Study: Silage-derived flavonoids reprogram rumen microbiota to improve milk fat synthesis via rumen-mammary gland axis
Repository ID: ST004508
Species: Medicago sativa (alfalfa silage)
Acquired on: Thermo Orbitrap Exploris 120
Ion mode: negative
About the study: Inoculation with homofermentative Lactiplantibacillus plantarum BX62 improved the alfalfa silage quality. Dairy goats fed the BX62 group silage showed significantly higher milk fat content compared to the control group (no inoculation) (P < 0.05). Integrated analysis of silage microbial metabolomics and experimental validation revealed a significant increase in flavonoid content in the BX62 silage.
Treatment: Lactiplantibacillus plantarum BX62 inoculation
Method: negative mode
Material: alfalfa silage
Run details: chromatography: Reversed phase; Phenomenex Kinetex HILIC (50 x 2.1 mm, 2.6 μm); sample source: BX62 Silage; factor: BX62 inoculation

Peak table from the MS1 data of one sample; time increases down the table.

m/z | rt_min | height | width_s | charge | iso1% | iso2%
432.294 | 3.56 | 1.1e6 | 3 | - | - | -
637.117 | 3.56 | 1.0e6 | 2 | - | - | -
801.150 | 3.56 | 1.0e6 | 3 | - | - | -
411.067 | 3.56 | 9.9e5 | 3 | - | - | -
501.752 | 3.56 | 9.8e5 | 2 | - | - | -
447.695 | 3.56 | 9.7e5 | 5 | - | - | -
387.237 | 3.56 | 9.6e5 | 4 | - | - | -
492.245 | 3.56 | 6.7e6 | 4 | 2 | 67 | -
767.143 | 3.56 | 5.8e6 | 6 | 1 | 45 | 13
373.055 | 3.56 | 5.2e6 | 3 | 1 | 22 | -
428.263 | 3.56 | 2.7e6 | 4 | - | - | -
683.282 | 3.56 | 2.3e6 | 3 | 2 | 84 | -
193.086 | 3.56 | 2.3e6 | 3 | - | - | -
385.222 | 3.56 | 2.2e6 | 8 | - | - | -
181.050 | 3.56 | 1.9e6 | 3 | - | - | -
340.067 | 3.56 | 1.8e6 | 2 | - | - | -
315.180 | 3.56 | 1.7e6 | 6 | - | - | -
257.175 | 3.56 | 1.3e6 | 8 | - | - | -
694.281 | 3.56 | 1.2e6 | 1 | - | - | -
408.250 | 3.56 | 1.0e6 | 2 | - | - | -
315.216 | 3.57 | 7.8e6 | 3 | 1 | 21 | -
692.123 | 3.57 | 2.1e6 | 2 | - | - | -
985.496 | 3.57 | 1.1e6 | 4 | - | - | -
419.300 | 3.57 | 6.1e6 | 8 | 1 | 25 | -
187.133 | 3.57 | 6.0e6 | 3 | - | - | -
645.122 | 3.57 | 5.1e6 | 4 | 1 | 37 | -
395.255 | 3.57 | 4.8e6 | 6 | 1 | 20 | 35
471.239 | 3.57 | 4.0e6 | 4 | 2 | 61 | -
547.143 | 3.57 | 2.4e6 | 5 | - | - | -
571.123 | 3.57 | 1.4e6 | 2 | - | - | -
141.016 | 3.57 | 1.3e6 | 5 | - | - | -
547.234 | 3.57 | 1.2e6 | 1 | - | - | -
296.095 | 3.57 | 1.1e6 | 2 | - | - | -
281.175 | 3.57 | 1.1e6 | 3 | - | - | -
981.205 | 3.58 | 8.0e6 | 2 | 1 | 50 | 16
313.201 | 3.58 | 5.8e6 | 4 | 1 | 16 | -
393.240 | 3.58 | 3.6e6 | 3 | - | - | -
103.003 | 3.58 | 3.4e6 | 109 | - | - | -
531.206 | 3.58 | 3.2e6 | 4 | 1 | 29 | -
601.262 | 3.58 | 2.2e6 | 2 | 1 | 44 | -
422.274 | 3.58 | 1.8e6 | 5 | - | - | -
363.192 | 3.58 | 1.4e6 | 5 | - | - | -
536.117 | 3.58 | 1.4e6 | 3 | - | - | -
697.267 | 3.58 | 1.3e6 | 2 | 2 | 78 | -
844.313 | 3.58 | 1.2e6 | 2 | - | - | -
381.057 | 3.58 | 1.2e6 | 3 | - | - | -
529.205 | 3.58 | 1.1e6 | 1 | - | - | -
414.081 | 3.58 | 1.0e6 | 3 | - | - | -
255.159 | 3.59 | 7.6e6 | 3 | 1 | 17 | -
662.113 | 3.59 | 3.9e6 | 3 | 1 | 36 | -
284.149 | 3.59 | 3.8e6 | 3 | - | - | -
417.284 | 3.59 | 3.3e6 | 4 | 1 | 25 | -
361.054 | 3.59 | 3.2e6 | 3 | - | - | -
283.060 | 3.59 | 3.1e6 | 3 | - | - | -
811.446 | 3.59 | 2.7e6 | 4 | 1 | 51 | -
317.195 | 3.59 | 2.5e6 | 6 | - | - | -
301.107 | 3.59 | 2.4e6 | 3 | - | - | -
567.185 | 3.59 | 1.7e6 | 2 | - | - | -
398.979 | 3.59 | 1.6e6 | 2 | - | - | -
624.199 | 3.59 | 1.6e6 | 4 | - | - | -
357.262 | 3.59 | 1.5e6 | 3 | - | - | -
755.212 | 3.59 | 1.5e6 | 3 | - | - | -
395.237 | 3.59 | 1.2e6 | 3 | - | - | -
1015.508 | 3.59 | 4.4e6 | 4 | 1 | 67 | 28
627.279 | 3.59 | 3.4e6 | 3 | 1 | 43 | 39
829.308 | 3.59 | 3.4e6 | 2 | 2 | 105 | -
589.143 | 3.59 | 2.4e6 | 3 | - | - | -
579.252 | 3.59 | 1.9e6 | 4 | 2 | 69 | -
669.230 | 3.59 | 1.8e6 | 6 | - | - | -
70.567 | 3.59 | 1.5e6 | 2 | - | - | -
603.275 | 3.59 | 1.4e6 | 2 | - | - | -
223.096 | 3.59 | 1.3e6 | 6 | - | - | -
74.765 | 3.59 | 1.3e6 | 2 | - | - | -
1111.505 | 3.59 | 1.2e6 | 2 | - | - | -
445.243 | 3.59 | 1.1e6 | 5 | - | - | -
416.990 | 3.59 | 1.1e6 | 2 | - | - | -
941.470 | 3.59 | 1.0e6 | 3 | - | - | -
442.243 | 3.60 | 7.3e6 | 4 | 1 | 23 | -
486.245 | 3.60 | 6.8e6 | 4 | 2 | 60 | -
831.471 | 3.60 | 3.9e6 | 3 | 1 | 48 | -
373.258 | 3.60 | 2.3e6 | 12 | - | - | -
723.175 | 3.60 | 2.2e6 | 5 | 1 | 36 | -
625.261 | 3.60 | 2.0e6 | 2 | - | - | -
361.083 | 3.60 | 1.9e6 | 5 | - | - | -
493.114 | 3.60 | 1.6e6 | 3 | - | - | -
621.100 | 3.60 | 1.3e6 | 2 | - | - | -
377.570 | 3.60 | 1.2e6 | 3 | - | - | -
456.294 | 3.60 | 1.2e6 | 7 | - | - | -
943.487 | 3.60 | 5.9e6 | 4 | 1 | 47 | 21
755.143 | 3.60 | 5.0e6 | 5 | 1 | 42 | -
623.196 | 3.60 | 4.7e6 | 4 | - | - | -
606.247 | 3.60 | 4.2e6 | 2 | 2 | 66 | -
300.180 | 3.60 | 4.0e6 | 4 | - | - | -
1081.496 | 3.60 | 3.8e6 | 2 | 1 | 76 | -
651.088 | 3.60 | 3.6e6 | 2 | - | - | -
340.211 | 3.60 | 2.3e6 | 2 | - | - | -
819.247 | 3.60 | 2.2e6 | 1 | - | - | -
1059.497 | 3.60 | 2.1e6 | 4 | 2 | 65 | -
398.253 | 3.60 | 2.1e6 | 4 | - | - | -
356.169 | 3.60 | 2.0e6 | 3 | - | - | -
313.128 | 3.60 | 1.9e6 | 5 | - | - | -
297.039 | 3.60 | 1.9e6 | 8 | - | - | -
281.138 | 3.60 | 1.9e6 | 4 | - | - | -
359.242 | 3.60 | 1.7e6 | 4 | - | - | -
839.440 | 3.60 | 1.7e6 | 4 | - | - | -
270.170 | 3.60 | 1.6e6 | 2 | - | - | -
1103.485 | 3.60 | 1.6e6 | 4 | - | - | -
448.235 | 3.60 | 1.1e6 | 5 | - | - | -
597.236 | 3.60 | 1.1e6 | 2 | - | - | -
685.414 | 3.60 | 1.0e6 | 5 | - | - | -
300.026 | 3.60 | 1.0e6 | 2 | - | - | -
478.229 | 3.61 | 6.3e6 | 3 | 2 | 50 | -
519.184 | 3.61 | 5.5e6 | 3 | 1 | 29 | -
398.712 | 3.61 | 4.2e6 | 4 | 2 | 27 | -
643.270 | 3.61 | 2.9e6 | 3 | 1 | 37 | -
551.239 | 3.61 | 2.4e6 | 3 | 2 | 71 | -
579.207 | 3.61 | 1.9e6 | 2 | - | - | -
375.274 | 3.61 | 1.7e6 | 3 | - | - | -
412.209 | 3.61 | 1.7e6 | 2 | - | - | -
125.060 | 3.61 | 1.7e6 | 2 | - | - | -
419.216 | 3.61 | 1.7e6 | 4 | 2 | 63 | -
364.995 | 3.61 | 1.5e6 | 3 | - | - | -
241.143 | 3.61 | 1.5e6 | 7 | - | - | -
441.260 | 3.61 | 1.3e6 | 4 | - | - | -
314.195 | 3.61 | 1.2e6 | 3 | - | - | -
325.063 | 3.61 | 1.0e6 | 2 | - | - | -
986.476 | 3.61 | 1.0e6 | 1 | - | - | -
434.221 | 3.62 | 4.5e6 | 7 | 2 | 52 | -
328.175 | 3.62 | 4.2e6 | 4 | 1 | 20 | -
632.284 | 3.62 | 4.2e6 | 5 | 2 | 77 | -
555.161 | 3.62 | 3.3e6 | 2 | - | - | -
239.128 | 3.62 | 3.2e6 | 6 | - | - | -
631.106 | 3.62 | 2.5e6 | 3 | 1 | 57 | -
951.195 | 3.62 | 2.0e6 | 3 | 1 | 54 | -
338.172 | 3.62 | 2.0e6 | 4 | - | - | -
378.045 | 3.62 | 1.8e6 | 3 | - | - | -
259.154 | 3.62 | 1.6e6 | 3 | - | - | -
814.303 | 3.62 | 1.5e6 | 2 | 2 | 59 | -
677.351 | 3.62 | 1.4e6 | 4 | - | - | -
557.159 | 3.62 | 1.0e6 | 2 | - | - | -
417.248 | 3.62 | 9.6e5 | 14 | - | - | -
605.083 | 3.62 | 8.1e6 | 1 | 1 | 32 | -
273.169 | 3.62 | 7.8e6 | 3 | 1 | 15 | -
664.271 | 3.62 | 5.8e6 | 2 | 2 | 90 | -
231.159 | 3.62 | 4.7e6 | 3 | - | - | -
651.133 | 3.62 | 4.5e6 | 4 | 1 | 48 | -
273.133 | 3.62 | 3.0e6 | 3 | - | - | -
778.291 | 3.62 | 2.0e6 | 2 | 2 | 86 | -
789.237 | 3.62 | 1.3e6 | 1 | - | - | -
119.050 | 3.62 | 1.1e6 | 2 | - | - | -
1051.486 | 3.63 | 6.4e6 | 2 | 1 | 48 | -
264.123 | 3.63 | 6.0e6 | 4 | - | - | -
799.297 | 3.63 | 5.0e6 | 2 | 2 | 76 | -
973.498 | 3.63 | 4.4e6 | 4 | 1 | 50 | -
621.078 | 3.63 | 4.3e6 | 2 | - | - | -
576.237 | 3.63 | 2.7e6 | 2 | 2 | 68 | -
342.154 | 3.63 | 2.6e6 | 4 | - | - | -
376.178 | 3.63 | 2.4e6 | 4 | - | - | -
921.185 | 3.63 | 2.2e6 | 3 | - | - | -
870.453 | 3.63 | 2.1e6 | 5 | - | - | -
469.075 | 3.63 | 1.8e6 | 4 | - | - | -
402.165 | 3.63 | 1.7e6 | 6 | - | - | -
693.237 | 3.63 | 1.3e6 | 5 | - | - | -
358.175 | 3.63 | 1.2e6 | 4 | - | - | -
1104.491 | 3.63 | 1.1e6 | 3 | - | - | -
477.081 | 3.63 | 1.1e6 | 2 | - | - | -
897.399 | 3.63 | 1.0e6 | 21 | - | - | -
601.096 | 3.63 | 8.1e6 | 3 | 1 | 35 | -
628.261 | 3.63 | 6.1e6 | 3 | 2 | 72 | -
401.086 | 3.63 | 5.8e6 | 4 | 1 | 21 | -
114.056 | 3.63 | 4.9e6 | 153 | - | - | -
515.229 | 3.63 | 4.0e6 | 4 | 2 | 60 | -
399.273 | 3.63 | 4.0e6 | 4 | 1 | 24 | -
117.034 | 3.63 | 3.2e6 | 3 | - | - | -
211.024 | 3.63 | 3.2e6 | 3 | - | - | -
807.294 | 3.63 | 3.0e6 | 2 | 2 | 95 | -
675.252 | 3.63 | 2.9e6 | 3 | 2 | 96 | -
672.269 | 3.63 | 2.8e6 | 2 | 2 | 96 | -
1067.480 | 3.63 | 2.7e6 | 2 | 1 | 59 | -
987.475 | 3.63 | 2.5e6 | 3 | 1 | 39 | -
234.113 | 3.63 | 2.4e6 | 4 | - | - | -
756.277 | 3.63 | 2.2e6 | 3 | 2 | 75 | -
971.441 | 3.63 | 2.1e6 | 3 | 1 | 56 | -
335.152 | 3.63 | 2.1e6 | 4 | - | - | -
368.969 | 3.63 | 1.9e6 | 3 | - | - | -
396.195 | 3.63 | 1.8e6 | 2 | - | - | -
117.031 | 3.63 | 1.7e6 | 4 | - | - | -
711.262 | 3.63 | 1.6e6 | 2 | 2 | 85 | -
584.234 | 3.63 | 1.5e6 | 3 | - | - | -
343.105 | 3.63 | 1.4e6 | 6 | - | - | -
443.190 | 3.63 | 1.3e6 | 3 | - | - | -
492.226 | 3.63 | 1.3e6 | 6 | - | - | -
805.230 | 3.63 | 1.1e6 | 2 | - | - | -
726.268 | 3.64 | 6.5e6 | 3 | 2 | 94 | -
575.073 | 3.64 | 6.2e6 | 3 | 1 | 34 | 42
662.125 | 3.64 | 3.7e6 | 3 | 2 | 70 | -
906.309 | 3.64 | 2.2e6 | 2 | 2 | 84 | -
299.090 | 3.64 | 2.0e6 | 6 | - | - | -
485.219 | 3.64 | 1.7e6 | 4 | 2 | 56 | -
334.164 | 3.64 | 1.7e6 | 3 | - | - | -
937.179 | 3.64 | 1.6e6 | 3 | - | - | -
899.315 | 3.64 | 1.4e6 | 2 | - | - | -
617.090 | 3.64 | 1.3e6 | 2 | - | - | -
719.260 | 3.64 | 1.3e6 | 2 | - | - | -
865.317 | 3.64 | 1.3e6 | 2 | - | - | -
864.310 | 3.64 | 9.5e5 | 3 | - | - | -
286.201 | 3.64 | 9.5e5 | 2 | - | - | -
209.117 | 3.64 | 4.3e6 | 3 | - | - | -
869.451 | 3.64 | 3.8e6 | 5 | - | - | -
742.262 | 3.64 | 3.7e6 | 2 | 2 | 79 | -
770.777 | 3.64 | 1.5e6 | 3 | - | - | -
540.226 | 3.64 | 1.4e6 | 3 | - | - | -
620.244 | 3.64 | 1.4e6 | 2 | - | - | -
559.134 | 3.64 | 1.0e6 | 3 | - | - | -
596.256 | 3.64 | 1.0e6 | 5 | - | - | -
459.091 | 3.64 | 9.8e5 | 6 | - | - | -
785.154 | 3.65 | 6.9e6 | 4 | 1 | 45 | 18
779.281 | 3.65 | 6.5e6 | 3 | 2 | 81 | -
332.038 | 3.65 | 6.0e6 | 4 | - | - | -
321.016 | 3.65 | 5.1e6 | 3 | 1 | 17 | 31
636.258 | 3.65 | 5.1e6 | 3 | 2 | 77 | -
683.249 | 3.65 | 4.2e6 | 3 | 2 | 76 | -
361.091 | 3.65 | 4.0e6 | 3 | - | - | -
343.080 | 3.65 | 3.5e6 | 3 | - | - | -
273.039 | 3.65 | 3.1e6 | 3 | - | - | -
587.081 | 3.65 | 3.0e6 | 3 | 1 | 34 | -
670.122 | 3.65 | 3.0e6 | 3 | 2 | 81 | -
296.128 | 3.65 | 2.4e6 | 3 | - | - | -
427.126 | 3.65 | 2.2e6 | 4 | - | - | -
682.262 | 3.65 | 2.1e6 | 2 | - | - | -
914.307 | 3.65 | 2.0e6 | 1 | 2 | 100 | -
611.248 | 3.65 | 1.9e6 | 3 | - | - | -
691.753 | 3.65 | 1.8e6 | 3 | - | - | -
71.261 | 3.65 | 1.7e6 | 3 | - | - | -
335.133 | 3.65 | 1.3e6 | 4 | - | - | -
392.159 | 3.65 | 1.2e6 | 2 | - | - | -
833.281 | 3.65 | 1.1e6 | 2 | - | - | -
669.180 | 3.65 | 1.1e6 | 3 | - | - | -
401.101 | 3.65 | 1.1e6 | 2 | - | - | -
448.069 | 3.65 | 1.1e6 | 5 | - | - | -
367.041 | 3.65 | 1.0e6 | 3 | - | - | -
354.190 | 3.65 | 1.0e6 | 2 | - | - | -
741.129 | 3.65 | 9.8e5 | 3 | - | - | -
329.195 | 3.65 | 9.4e5 | 2 | - | - | -
399.164 | 3.66 | 6.9e6 | 5 | 1 | 23 | -
348.034 | 3.66 | 6.9e6 | 4 | 1 | 22 | -
499.180 | 3.66 | 4.2e6 | 4 | - | - | -
405.200 | 3.66 | 3.9e6 | 4 | 2 | 56 | -
404.211 | 3.66 | 3.7e6 | 4 | 2 | 53 | -
436.149 | 3.66 | 2.4e6 | 3 | - | - | -
443.227 | 3.66 | 2.4e6 | 6 | 2 | 54 | -
371.242 | 3.66 | 1.9e6 | 8 | - | - | -
384.964 | 3.66 | 1.9e6 | 3 | - | - | -
573.268 | 3.66 | 1.6e6 | 5 | - | - | -
221.081 | 3.66 | 1.4e6 | 2 | - | - | -
490.279 | 3.66 | 1.4e6 | 5 | - | - | -
575.129 | 3.66 | 1.3e6 | 7 | - | - | -
1001.455 | 3.66 | 1.2e6 | 3 | - | - | -
373.204 | 3.66 | 1.1e6 | 4 | - | - | -
635.249 | 3.66 | 9.5e5 | 2 | - | - | -
446.220 | 3.66 | 7.6e6 | 3 | 1 | 20 | -
415.065 | 3.66 | 7.5e6 | 5 | 1 | 21 | -
845.450 | 3.66 | 6.6e6 | 4 | 1 | 50 | -
225.112 | 3.66 | 5.8e6 | 3 | - | - | -
339.143 | 3.66 | 3.6e6 | 4 | - | - | -
553.076 | 3.66 | 3.4e6 | 3 | 1 | 48 | -
725.133 | 3.66 | 3.2e6 | 6 | 1 | 36 | -
359.279 | 3.66 | 2.5e6 | 9 | - | - | -
500.224 | 3.66 | 2.4e6 | 3 | 2 | 63 | -
537.080 | 3.66 | 2.2e6 | 2 | - | - | -
545.224 | 3.66 | 1.8e6 | 4 | - | - | -
530.235 | 3.66 | 1.7e6 | 4 | 2 | 74 | -
811.170 | 3.66 | 1.7e6 | 5 | - | - | -
701.408 | 3.66 | 1.6e6 | 6 | - | - | -
907.169 | 3.66 | 1.4e6 | 2 | - | - | -
548.224 | 3.66 | 1.3e6 | 3 | - | - | -
609.232 | 3.66 | 1.2e6 | 4 | - | - | -
955.464 | 3.66 | 1.2e6 | 1 | - | - | -
555.231 | 3.67 | 6.4e6 | 3 | 2 | 58 | -
617.279 | 3.67 | 4.0e6 | 6 | 2 | 65 | -
181.123 | 3.67 | 1.6e6 | 3 | - | - | -
278.138 | 3.67 | 1.3e6 | 4 | - | - | -
593.237 | 3.67 | 1.1e6 | 2 | - | - | -
572.263 | 3.68 | 5.0e6 | 6 | 2 | 69 | -
669.272 | 3.68 | 1.2e6 | 3 | - | - | -
344.242 | 3.68 | 1.1e6 | 3 | - | - | -
317.149 | 3.68 | 9.9e5 | 2 | - | - | -
401.252 | 3.68 | 9.6e5 | 5 | - | - | -
500.184 | 3.68 | 9.6e5 | 4 | - | - | -
387.131 | 3.68 | 5.4e6 | 4 | - | - | -
422.222 | 3.68 | 4.3e6 | 4 | 2 | 51 | -
257.138 | 3.68 | 4.0e6 | 4 | - | - | -
327.181 | 3.68 | 3.9e6 | 6 | - | - | -
841.419 | 3.68 | 3.9e6 | 3 | 1 | 44 | -
371.091 | 3.68 | 2.2e6 | 3 | - | - | -
467.227 | 3.68 | 2.0e6 | 7 | - | - | -
363.237 | 3.68 | 1.4e6 | 5 | - | - | -
581.791 | 3.68 | 1.2e6 | 3 | - | - | -
214.144 | 3.68 | 1.2e6 | 3 | - | - | -
311.055 | 3.68 | 1.1e6 | 3 | - | - | -
359.243 | 3.68 | 1.0e6 | 8 | - | - | -
501.197 | 3.68 | 1.0e6 | 3 | - | - | -
397.255 | 3.68 | 9.5e5 | 4 | - | - | -
286.164 | 3.69 | 1.8e6 | 3 | - | - | -
927.451 | 3.69 | 6.4e6 | 3 | 1 | 51 | 19
621.122 | 3.69 | 5.5e6 | 4 | 1 | 27 | -
362.063 | 3.69 | 5.0e6 | 4 | 2 | 39 | -
305.174 | 3.69 | 3.7e6 | 4 | 1 | 19 | -
347.058 | 3.69 | 3.5e6 | 3 | 1 | 19 | -
342.199 | 3.69 | 1.7e6 | 8 | - | - | -
463.224 | 3.69 | 1.5e6 | 3 | 2 | 48 | -
312.174 | 3.69 | 1.4e6 | 3 | - | - | -
566.260 | 3.69 | 1.4e6 | 2 | - | - | -
416.264 | 3.69 | 1.2e6 | 4 | - | - | -
645.310 | 3.69 | 1.1e6 | 3 | - | - | -
213.112 | 3.70 | 6.2e6 | 3 | 1 | 13 | -
310.058 | 3.70 | 6.0e6 | 3 | 2 | 37 | -
271.154 | 3.70 | 5.6e6 | 6 | 1 | 15 | -
613.263 | 3.70 | 4.9e6 | 3 | 1 | 32 | -
297.075 | 3.70 | 3.5e6 | 3 | 1 | 23 | -
356.206 | 3.70 | 2.6e6 | 4 | - | - | -
610.289 | 3.70 | 1.9e6 | 5 | 2 | 62 | -
597.267 | 3.70 | 1.8e6 | 6 | - | - | -
398.574 | 3.70 | 1.6e6 | 6 | - | - | -
359.162 | 3.70 | 1.6e6 | 4 | - | - | -
330.191 | 3.70 | 1.4e6 | 3 | - | - | -
386.179 | 3.70 | 1.3e6 | 4 | - | - | -
567.173 | 3.70 | 1.1e6 | 4 | - | - | -
191.070 | 3.71 | 6.4e6 | 3 | 1 | 13 | -
255.065 | 3.71 | 6.2e6 | 3 | 1 | 17 | -
484.230 | 3.71 | 5.2e6 | 4 | - | - | -
257.175 | 3.71 | 4.5e6 | 5 | 1 | 18 | -
500.243 | 3.71 | 4.2e6 | 3 | 2 | 63 | -
667.258 | 3.71 | 3.7e6 | 4 | 1 | 35 | -
197.117 | 3.71 | 3.6e6 | 6 | - | - | -
281.044 | 3.71 | 2.3e6 | 3 | - | - | -
287.185 | 3.71 | 2.1e6 | 3 | - | - | -
601.264 | 3.71 | 2.0e6 | 4 | 1 | 58 | -
386.253 | 3.71 | 2.0e6 | 4 | - | - | -
243.159 | 3.71 | 1.8e6 | 4 | - | - | -
493.113 | 3.71 | 1.4e6 | 3 | - | - | -
809.429 | 3.71 | 1.2e6 | 10 | - | - | -
584.318 | 3.71 | 1.2e6 | 2 | - | - | -
357.144 | 3.71 | 1.0e6 | 2 | - | - | -
406.206 | 3.71 | 9.6e5 | 4 | - | - | -
72.827 | 3.71 | 3.6e6 | 1 | - | - | -
651.409 | 3.71 | 3.3e6 | 2 | 1 | 39 | -
397.203 | 3.71 | 2.3e6 | 3 | 2 | 45 | -
670.422 | 3.71 | 2.2e6 | 7 | - | - | -
271.096 | 3.71 | 2.2e6 | 3 | - | - | -
249.148 | 3.71 | 2.1e6 | 4 | - | - | -
625.357 | 3.71 | 2.0e6 | 5 | 1 | 41 | -
537.102 | 3.71 | 1.7e6 | 4 | - | - | -
587.770 | 3.71 | 1.2e6 | 11 | 2 | 50 | -
313.071 | 3.71 | 1.2e6 | 3 | - | - | -
458.238 | 3.71 | 1.1e6 | 5 | - | - | -
317.030 | 3.71 | 1.1e6 | 4 | - | - | -
777.185 | 3.71 | 9.7e5 | 4 | - | - | -
685.414 | 3.72 | 5.6e6 | 5 | 1 | 43 | 12
339.179 | 3.72 | 5.4e6 | 15 | 2 | 27 | -
409.219 | 3.72 | 2.6e6 | 6 | - | - | -
355.248 | 3.72 | 2.0e6 | 3 | - | - | -
458.273 | 3.72 | 1.4e6 | 4 | - | - | -
385.175 | 3.72 | 1.2e6 | 4 | - | - | -
617.307 | 3.72 | 1.2e6 | 4 | - | - | -
385.239 | 3.72 | 1.0e6 | 3 | - | - | -
677.422 | 3.73 | 6.7e6 | 3 | 1 | 39 | -
427.141 | 3.73 | 5.5e6 | 4 | 1 | 28 | 20
398.073 | 3.73 | 3.6e6 | 6 | - | - | -
484.731 | 3.73 | 2.5e6 | 4 | - | - | -
377.068 | 3.73 | 2.4e6 | 5 | 2 | 38 | -
671.434 | 3.73 | 1.7e6 | 4 | 1 | 38 | -
478.092 | 3.73 | 1.6e6 | 7 | 2 | 43 | -
601.768 | 3.73 | 1.6e6 | 4 | - | - | -
273.133 | 3.73 | 1.4e6 | 3 | - | - | -
425.700 | 3.73 | 1.3e6 | 21 | - | - | -
271.190 | 3.73 | 1.3e6 | 3 | - | - | -
611.231 | 3.73 | 1.2e6 | 3 | - | - | -
72.939 | 3.73 | 1.2e6 | 2 | - | - | -
331.153 | 3.73 | 9.9e5 | 4 | - | - | -
357.060 | 3.73 | 9.6e5 | 3 | - | - | -
81.805 | 3.73 | 9.6e5 | 3 | - | - | -
377.159 | 3.73 | 7.2e6 | 3 | 1 | 23 | -
347.242 | 3.73 | 7.0e6 | 4 | 1 | 17 | -
485.074 | 3.73 | 5.4e6 | 4 | 1 | 21 | -
927.498 | 3.73 | 2.8e6 | 3 | 1 | 51 | -
388.085 | 3.73 | 2.5e6 | 4 | - | - | -
657.290 | 3.73 | 2.5e6 | 4 | 1 | 47 | -
471.084 | 3.73 | 2.5e6 | 8 | 2 | 48 | -
587.268 | 3.73 | 2.3e6 | 6 | - | - | -
876.474 | 3.73 | 1.5e6 | 4 | 2 | 104 | -
681.144 | 3.73 | 1.5e6 | 4 | - | - | -
326.067 | 3.73 | 1.3e6 | 4 | - | - | -
580.279 | 3.73 | 1.2e6 | 7 | - | - | -
412.193 | 3.73 | 9.9e5 | 4 | - | - | -
663.226 | 3.73 | 9.6e5 | 3 | - | - | -
441.170 | 3.73 | 9.6e5 | 3 | - | - | -
267.065 | 3.74 | 6.1e6 | 3 | 1 | 19 | -
669.419 | 3.74 | 5.6e6 | 7 | - | - | -
441.084 | 3.74 | 3.4e6 | 4 | 1 | 28 | -
